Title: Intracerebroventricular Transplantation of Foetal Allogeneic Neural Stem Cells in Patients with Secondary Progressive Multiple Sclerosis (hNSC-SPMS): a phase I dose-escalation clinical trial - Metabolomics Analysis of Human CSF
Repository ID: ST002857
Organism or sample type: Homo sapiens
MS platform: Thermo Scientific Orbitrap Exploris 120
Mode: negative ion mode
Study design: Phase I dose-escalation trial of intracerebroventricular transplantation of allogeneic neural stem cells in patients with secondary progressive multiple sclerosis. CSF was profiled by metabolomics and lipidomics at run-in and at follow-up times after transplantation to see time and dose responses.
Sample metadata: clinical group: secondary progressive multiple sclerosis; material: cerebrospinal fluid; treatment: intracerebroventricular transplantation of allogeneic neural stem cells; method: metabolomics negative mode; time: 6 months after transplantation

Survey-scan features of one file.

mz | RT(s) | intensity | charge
199.0588 | 42 | 1.0e6 | -
297.1191 | 42 | 7.4e5 | -
480.9904 | 42 | 6.4e5 | -
151.0262 | 42 | 1.5e6 | -
184.0591 | 42 | 1.4e6 | -
197.0431 | 42 | 1.1e6 | -
111.0088 | 42 | 1.0e6 | -
296.1351 | 42 | 9.8e5 | -
165.0769 | 42 | 9.1e5 | -
280.0779 | 42 | 8.3e5 | -
201.0349 | 42 | 7.2e5 | -
145.0143 | 42 | 7.0e5 | -
245.0779 | 42 | 7.0e5 | -
157.0871 | 42 | 5.8e5 | -
183.0275 | 42 | 5.5e5 | -
245.0641 | 42 | 4.3e5 | -
130.9442 | 42 | 3.5e5 | -
249.0469 | 42 | 2.8e5 | -
532.9468 | 42 | 2.6e5 | -
171.1027 | 42 | 2.1e5 | -
256.0594 | 42 | 1.7e5 | -
112.9880 | 43 | 1.3e6 | -
142.9986 | 43 | 9.5e5 | -
85.0295 | 43 | 8.3e5 | -
764.9767 | 43 | 3.5e5 | -
353.0725 | 43 | 3.4e5 | -
83.0139 | 43 | 3.3e5 | -
450.9434 | 43 | 2.8e5 | -
750.9610 | 43 | 2.0e5 | -
600.9707 | 43 | 1.3e6 | 1
398.9873 | 43 | 1.2e6 | -
164.0717 | 43 | 1.1e6 | -
656.9968 | 43 | 1.0e6 | -
546.9624 | 43 | 9.8e5 | -
591.0249 | 43 | 5.5e5 | -
577.0097 | 43 | 4.5e5 | -
668.9578 | 43 | 3.7e5 | -
356.9767 | 43 | 3.5e5 | -
302.9686 | 43 | 2.9e5 | -
626.9486 | 43 | 2.7e5 | -
549.0147 | 43 | 2.4e5 | -
692.9186 | 43 | 2.4e5 | -
740.9788 | 43 | 2.2e5 | -
562.9936 | 43 | 2.1e5 | -
548.9780 | 43 | 1.9e5 | -
316.9843 | 43 | 1.5e6 | -
382.9560 | 43 | 1.0e6 | -
464.9592 | 43 | 8.8e5 | -
370.9924 | 43 | 8.8e5 | -
696.9891 | 43 | 8.0e5 | -
748.9453 | 43 | 6.9e5 | -
624.9316 | 43 | 6.9e5 | -
504.9518 | 43 | 6.7e5 | -
586.9553 | 43 | 5.6e5 | -
681.9630 | 43 | 4.4e5 | -
246.0747 | 43 | 4.3e5 | -
100.9337 | 43 | 4.0e5 | -
633.9556 | 43 | 3.5e5 | -
452.9956 | 43 | 3.3e5 | -
778.9923 | 43 | 3.2e5 | -
340.9454 | 43 | 3.2e5 | -
553.0115 | 43 | 3.2e5 | -
384.9717 | 43 | 2.9e5 | -
428.9770 | 43 | 2.8e5 | -
466.9749 | 43 | 2.6e5 | -
696.9521 | 43 | 2.6e5 | -
386.9429 | 43 | 2.5e5 | -
926.9668 | 43 | 2.1e5 | -
303.0050 | 43 | 1.5e6 | -
385.0081 | 43 | 1.3e6 | -
584.9392 | 43 | 1.2e6 | -
288.9894 | 43 | 8.6e5 | -
762.9609 | 43 | 8.6e5 | -
599.9618 | 43 | 6.2e5 | -
153.0169 | 43 | 5.8e5 | -
788.9378 | 43 | 5.3e5 | 1
586.9739 | 43 | 5.2e5 | -
844.9638 | 43 | 5.1e5 | -
576.9520 | 43 | 4.7e5 | -
467.0113 | 43 | 4.1e5 | -
678.9224 | 43 | 3.7e5 | -
592.9546 | 43 | 3.5e5 | -
870.9412 | 43 | 3.4e5 | -
100.0097 | 43 | 3.2e5 | -
221.0019 | 43 | 3.1e5 | -
714.9516 | 43 | 2.8e5 | -
524.9956 | 43 | 2.7e5 | -
590.9412 | 43 | 2.7e5 | -
712.9837 | 43 | 2.3e5 | -
912.9512 | 43 | 2.2e5 | -
576.9731 | 43 | 1.9e5 | -
644.9605 | 43 | 1.8e5 | -
354.9611 | 44 | 1.3e6 | -
75.0088 | 44 | 1.0e6 | -
558.9609 | 44 | 7.8e5 | -
538.9648 | 44 | 5.9e5 | -
442.9927 | 44 | 4.7e5 | -
422.9486 | 44 | 4.6e5 | -
490.9724 | 44 | 3.1e5 | -
658.9759 | 44 | 2.3e5 | -
616.9442 | 44 | 2.3e5 | -
572.9752 | 44 | 2.3e5 | -
244.9631 | 44 | 2.2e5 | -
658.0000 | 44 | 2.2e5 | -
716.8996 | 44 | 2.1e5 | -
734.9480 | 44 | 2.1e5 | -
840.8917 | 44 | 2.0e5 | -
596.9367 | 44 | 1.8e5 | -
238.9680 | 44 | 1.6e5 | -
556.9442 | 44 | 9.1e5 | -
632.9488 | 44 | 8.2e5 | -
682.9738 | 44 | 6.7e5 | -
690.9034 | 44 | 6.7e5 | -
744.9117 | 44 | 5.9e5 | 1
152.9782 | 44 | 4.9e5 | -
551.9533 | 44 | 3.9e5 | -
329.9878 | 44 | 3.7e5 | -
654.9612 | 44 | 3.3e5 | -
408.9693 | 44 | 2.5e5 | -
652.4384 | 44 | 1.9e5 | -
124.0016 | 44 | 1.9e5 | -
643.9846 | 44 | 1.8e5 | -
802.9532 | 44 | 6.9e5 | -
143.0212 | 44 | 6.7e5 | -
868.9251 | 44 | 5.8e5 | -
234.9812 | 44 | 5.7e5 | -
360.9895 | 44 | 5.0e5 | -
542.9287 | 44 | 4.8e5 | -
590.9679 | 44 | 4.7e5 | -
656.9103 | 44 | 4.3e5 | -
529.9402 | 44 | 4.2e5 | -
892.8861 | 44 | 3.4e5 | -
326.9664 | 44 | 3.2e5 | -
384.9508 | 44 | 3.1e5 | -
753.9366 | 44 | 2.9e5 | -
779.9145 | 44 | 2.8e5 | -
612.4445 | 44 | 2.7e5 | -
739.9207 | 44 | 2.7e5 | -
495.9464 | 44 | 2.6e5 | -
278.9865 | 44 | 2.5e5 | -
712.9633 | 44 | 2.4e5 | -
488.9202 | 44 | 2.4e5 | -
525.0167 | 44 | 2.0e5 | -
844.8772 | 44 | 2.0e5 | -
612.9220 | 44 | 2.0e5 | -
682.9161 | 44 | 1.5e5 | -
91.0221 | 44 | 9.1e5 | -
608.9004 | 44 | 6.0e5 | -
71.0115 | 44 | 6.0e5 | -
300.9530 | 44 | 5.5e5 | -
625.9408 | 44 | 4.6e5 | -
652.9267 | 44 | 4.6e5 | -
830.9483 | 44 | 4.1e5 | -
894.9021 | 44 | 3.4e5 | -
570.9242 | 44 | 3.3e5 | -
774.9221 | 44 | 2.4e5 | -
635.9044 | 44 | 2.4e5 | -
541.9204 | 44 | 2.4e5 | -
675.8982 | 44 | 2.3e5 | -
633.4504 | 44 | 2.3e5 | -
566.9478 | 44 | 2.2e5 | -
578.9566 | 44 | 1.9e5 | -
755.9530 | 44 | 1.8e5 | -
952.9429 | 44 | 1.6e5 | -
760.8851 | 44 | 1.6e5 | -
638.9470 | 45 | 1.1e6 | 1
704.9191 | 45 | 1.0e6 | -
772.9064 | 45 | 5.9e5 | 1
644.9286 | 45 | 5.2e5 | -
142.9962 | 45 | 4.9e5 | -
664.9253 | 45 | 4.4e5 | -
218.9499 | 45 | 4.3e5 | -
156.9909 | 45 | 4.2e5 | -
548.9568 | 45 | 4.2e5 | -
613.9603 | 45 | 4.0e5 | -
466.9538 | 45 | 3.9e5 | -
534.9414 | 45 | 3.6e5 | -
698.9187 | 45 | 3.5e5 | -
543.9378 | 45 | 3.3e5 | 1
758.8899 | 45 | 3.0e5 | -
688.8866 | 45 | 2.8e5 | -
724.9154 | 45 | 2.7e5 | -
599.9339 | 45 | 2.5e5 | -
811.8905 | 45 | 2.5e5 | -
594.9027 | 45 | 2.4e5 | -
750.8933 | 45 | 2.2e5 | -
138.9989 | 45 | 2.1e5 | -
128.9806 | 45 | 1.4e5 | -
591.9471 | 45 | 8.2e5 | -
502.9361 | 45 | 7.7e5 | -
557.9536 | 45 | 6.3e5 | -
428.0220 | 45 | 6.2e5 | 1
618.9508 | 45 | 5.9e5 | -
685.9306 | 45 | 5.8e5 | -
662.9084 | 45 | 5.8e5 | 1
652.9442 | 45 | 5.6e5 | -
826.9150 | 45 | 5.5e5 | -
545.9726 | 45 | 5.2e5 | -
575.9972 | 45 | 4.7e5 | -
728.8802 | 45 | 4.6e5 | -
